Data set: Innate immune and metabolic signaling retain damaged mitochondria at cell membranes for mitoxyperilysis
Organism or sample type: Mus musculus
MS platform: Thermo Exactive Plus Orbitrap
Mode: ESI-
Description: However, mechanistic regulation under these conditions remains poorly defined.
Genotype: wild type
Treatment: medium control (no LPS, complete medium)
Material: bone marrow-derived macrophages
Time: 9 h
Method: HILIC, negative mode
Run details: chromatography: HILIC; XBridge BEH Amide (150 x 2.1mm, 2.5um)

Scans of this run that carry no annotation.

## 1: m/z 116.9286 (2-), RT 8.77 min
59.0133 4
73.0291 4
87.0450 1
99.9258 11
116.9286 100

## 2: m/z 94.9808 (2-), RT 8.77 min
79.9571 31
94.9808 100

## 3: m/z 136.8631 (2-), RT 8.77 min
78.9186 3
79.9571 2
93.0345 3
93.0458 3
136.8629 100

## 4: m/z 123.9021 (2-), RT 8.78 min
79.9571 9
80.9565 3
94.9808 5
95.9802 3
95.9842 3
123.9021 100

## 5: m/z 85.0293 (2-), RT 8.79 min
85.0293 100
89.9634 1
91.6333 1
97.9031 1

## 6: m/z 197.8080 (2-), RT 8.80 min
160.8423 38
162.8393 100
197.8082 74

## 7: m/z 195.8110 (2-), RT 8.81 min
160.8423 100
195.8111 54

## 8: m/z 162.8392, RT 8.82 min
91.0553 1
119.0502 12
125.9000 4
127.8972 2
162.8392 100

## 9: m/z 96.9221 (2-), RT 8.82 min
60.0657 1
66.4611 1
68.0944 1
69.9384 1
71.0726 1
78.9588 2
81.9529 11
88.9610 1
92.8953 1
96.9221 100
104.6033 1
105.5993 1
114.5054 1

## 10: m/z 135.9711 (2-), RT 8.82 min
52.5527 1
80.9649 7
84.1677 1
94.8704 1
105.9604 3
109.9421 8
111.4723 1
111.8299 1
135.9711 100
141.6984 1

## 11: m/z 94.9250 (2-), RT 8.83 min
79.9571 44
94.9250 100

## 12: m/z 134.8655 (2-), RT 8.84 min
99.9257 1
134.8655 100

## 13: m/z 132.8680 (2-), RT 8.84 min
132.8680 100
132.9002 4
133.0508 1

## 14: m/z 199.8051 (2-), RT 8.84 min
97.0406 4
162.8393 96
164.8362 85
199.8052 100

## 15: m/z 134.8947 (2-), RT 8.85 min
99.9258 1
134.8947 100

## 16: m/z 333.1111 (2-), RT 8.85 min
72.0087 25
74.0066 93
90.5588 19
91.6322 100
91.6348 28
128.0355 84
129.5208 20
159.1582 22
192.0489 25
197.9939 20
232.0330 20
241.0654 30
243.2055 23
246.0516 28
251.3254 22
257.4496 20
264.8044 21
289.0875 92

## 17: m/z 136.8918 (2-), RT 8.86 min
78.9186 1
79.9571 4
93.0345 5
93.0458 6
136.8919 100

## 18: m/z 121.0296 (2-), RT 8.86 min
81.2196 1
92.0265 1
98.2791 1
98.3141 1
113.2783 1
121.0296 100
124.3753 1
128.8485 1

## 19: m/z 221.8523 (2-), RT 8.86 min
123.9020 4
162.8393 100
186.8836 6
221.8524 8

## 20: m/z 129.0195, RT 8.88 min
85.0293 100
129.0195 9

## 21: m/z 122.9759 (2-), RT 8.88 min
64.9698 3
79.9571 60
94.9808 53
122.9759 100

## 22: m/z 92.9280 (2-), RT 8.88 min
92.9280 100
93.0344 1

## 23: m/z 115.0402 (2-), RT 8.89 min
69.0342 16
71.0135 18
71.0499 34
97.0294 3
97.9314 5
113.0246 4
115.0401 100

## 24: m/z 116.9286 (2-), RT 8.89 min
59.0133 3
73.0291 3
87.0450 1
99.9258 11
116.9286 100

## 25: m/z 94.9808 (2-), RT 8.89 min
67.0297 1
79.9571 31
94.9808 100

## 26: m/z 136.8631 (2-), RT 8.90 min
78.9185 1
79.9571 2
93.0346 3
93.0457 3
99.9257 1
136.8629 100

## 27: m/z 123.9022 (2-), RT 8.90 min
70.9456 1
79.9571 9
80.9565 2
94.9808 3
95.9801 1
95.9842 3
123.9021 100

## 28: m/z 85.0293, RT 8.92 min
84.9510 1
85.0293 100

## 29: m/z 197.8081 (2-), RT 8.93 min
160.8423 40
162.8393 100
197.8082 80

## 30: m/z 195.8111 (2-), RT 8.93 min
72.9428 3
160.8423 100
195.8111 58

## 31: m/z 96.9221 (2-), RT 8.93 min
50.2760 1
51.8253 1
61.1706 1
61.6455 1
69.0342 1
75.8195 1
78.9589 1
81.9529 7
84.5002 1
89.2886 1
89.6866 1
89.8547 1
91.6334 2
96.9221 100
108.5649 1
109.7758 1
112.5206 1

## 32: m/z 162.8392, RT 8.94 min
119.0253 1
119.0503 6
120.8876 1
125.9000 1
127.8976 1
162.8392 100

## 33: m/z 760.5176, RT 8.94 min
78.9588 51
96.9696 10
152.9960 96
253.2174 35
255.2331 83
281.2487 45
283.2644 100
391.2252 4
419.2578 5

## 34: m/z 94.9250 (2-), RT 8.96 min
67.0297 1
79.9571 27
94.9251 100

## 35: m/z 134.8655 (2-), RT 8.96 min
99.9259 1
134.8655 100

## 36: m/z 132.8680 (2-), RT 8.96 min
75.0084 1
132.8680 100

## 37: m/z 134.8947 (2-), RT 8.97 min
99.9258 1
134.8947 100

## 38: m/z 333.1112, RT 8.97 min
69.9671 4
74.0067 100
77.8953 5
126.1509 5
135.8393 6
192.0494 38
212.7632 6
214.0030 6
233.0966 7
249.0290 5
289.0874 27

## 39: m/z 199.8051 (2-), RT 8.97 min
162.8393 100
164.8363 89
199.8052 97

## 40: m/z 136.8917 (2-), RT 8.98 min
78.9186 2
79.9571 3
93.0345 9
93.0457 5
99.9258 1
136.8919 100

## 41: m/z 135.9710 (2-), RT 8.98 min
51.5262 1
66.0815 1
68.7946 1
71.1678 1
80.9649 8
86.9374 1
89.3832 1
97.1695 1
100.9259 1
101.5898 1
103.2734 1
105.9605 3
108.0458 1
109.9421 8
129.2588 1
129.8653 1
130.1648 1
135.9711 100

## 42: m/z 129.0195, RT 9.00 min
85.0293 100
129.0195 10

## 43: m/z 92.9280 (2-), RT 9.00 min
92.9280 100
93.0346 1

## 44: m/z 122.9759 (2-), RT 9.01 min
64.9698 2
79.9571 58
94.9808 54
122.9759 100

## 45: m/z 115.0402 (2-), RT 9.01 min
69.0342 19
71.0135 16
71.0499 33
97.0296 3
97.9314 3
113.0246 1
115.0402 100

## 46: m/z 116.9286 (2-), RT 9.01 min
59.0133 3
73.0291 4
87.0450 1
99.9258 12
116.9286 100

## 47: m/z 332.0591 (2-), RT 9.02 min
53.4711 56
54.2056 55
55.7676 60
61.7047 60
67.3564 67
67.6516 63
70.8513 59
91.6316 81
113.6409 85
116.3202 79
119.8574 74
125.8379 100
144.9414 80
166.3636 79
184.0048 76
187.8253 83
210.3176 85

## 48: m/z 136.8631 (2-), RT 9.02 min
79.9571 2
93.0346 6
93.0458 3
99.9259 1
136.8629 100

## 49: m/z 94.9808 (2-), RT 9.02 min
67.0297 2
79.9571 33
94.9808 100

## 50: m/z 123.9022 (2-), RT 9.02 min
70.9456 2
79.9571 11
80.9565 3
94.9808 4
95.9802 2
95.9841 4
123.9021 100

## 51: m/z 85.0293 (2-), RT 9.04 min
84.9510 2
85.0293 100

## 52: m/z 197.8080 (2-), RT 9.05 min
160.8423 37
162.8393 100
197.8082 72

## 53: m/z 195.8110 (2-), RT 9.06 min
70.9457 5
72.9428 5
160.8423 100
195.8111 53

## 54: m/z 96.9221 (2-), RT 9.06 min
52.8547 1
73.0618 1
74.0122 1
76.9933 1
78.9588 2
79.1459 1
81.9529 2
82.4446 1
83.4287 1
85.0933 1
96.9221 100

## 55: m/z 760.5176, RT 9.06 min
78.9588 55
96.9696 10
134.9855 3
152.9960 100
253.2175 33
255.2330 83
281.2488 41
283.2644 94
391.2256 4
419.2572 4
437.2678 3

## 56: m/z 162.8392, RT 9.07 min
119.0504 2
162.8393 100

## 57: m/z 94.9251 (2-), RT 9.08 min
67.0298 1
79.9571 21
94.9251 100

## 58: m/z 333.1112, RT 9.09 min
58.0396 12
64.8884 14
74.0067 100
90.1000 10
117.9685 14
192.0487 24
200.9669 14
255.1148 20
278.2792 15
286.2481 13
289.0872 60

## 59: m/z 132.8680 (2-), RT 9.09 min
75.0084 1
132.8680 100

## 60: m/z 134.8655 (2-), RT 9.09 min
99.9258 1
134.8655 100

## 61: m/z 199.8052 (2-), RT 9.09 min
97.0407 4
162.8393 89
164.8363 87
199.8052 100

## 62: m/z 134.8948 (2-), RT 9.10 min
92.0254 1
99.9258 2
134.8947 100

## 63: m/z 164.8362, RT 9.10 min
72.9927 13
119.0501 11
121.0297 29
121.0661 3
147.0453 63
164.8362 100

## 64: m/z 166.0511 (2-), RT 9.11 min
79.9571 9
106.9809 7
108.0456 43
121.9228 4
136.0405 29
138.0562 100
164.0358 5
166.0511 71

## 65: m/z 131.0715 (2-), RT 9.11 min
59.0133 9
73.0292 43
85.0657 20
87.0450 100
113.0246 7
131.0715 50

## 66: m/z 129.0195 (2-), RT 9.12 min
85.0293 100
129.0195 10

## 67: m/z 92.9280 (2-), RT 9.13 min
92.9280 100
93.0346 1

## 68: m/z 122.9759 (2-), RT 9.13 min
64.9698 2
79.9571 60
94.9808 54
122.9759 100

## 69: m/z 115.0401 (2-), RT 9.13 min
69.0342 19
71.0135 20
71.0499 35
97.0295 3
97.9314 6
113.0245 3
115.0401 100

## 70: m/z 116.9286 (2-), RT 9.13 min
59.0133 2
73.0291 4
99.9258 12
116.9286 100

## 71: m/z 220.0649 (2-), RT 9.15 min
71.0136 3
128.0718 12
139.8892 4
148.0440 4
160.8423 100
172.0616 11
183.8787 4
184.8867 9
220.0650 22

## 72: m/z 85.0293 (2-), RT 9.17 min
56.4410 1
58.3157 1
85.0293 100
91.6335 1
102.5259 1

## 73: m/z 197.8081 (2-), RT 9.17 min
160.8423 36
162.8393 100
197.8082 74

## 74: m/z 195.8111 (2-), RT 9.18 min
160.8423 100
195.8112 58
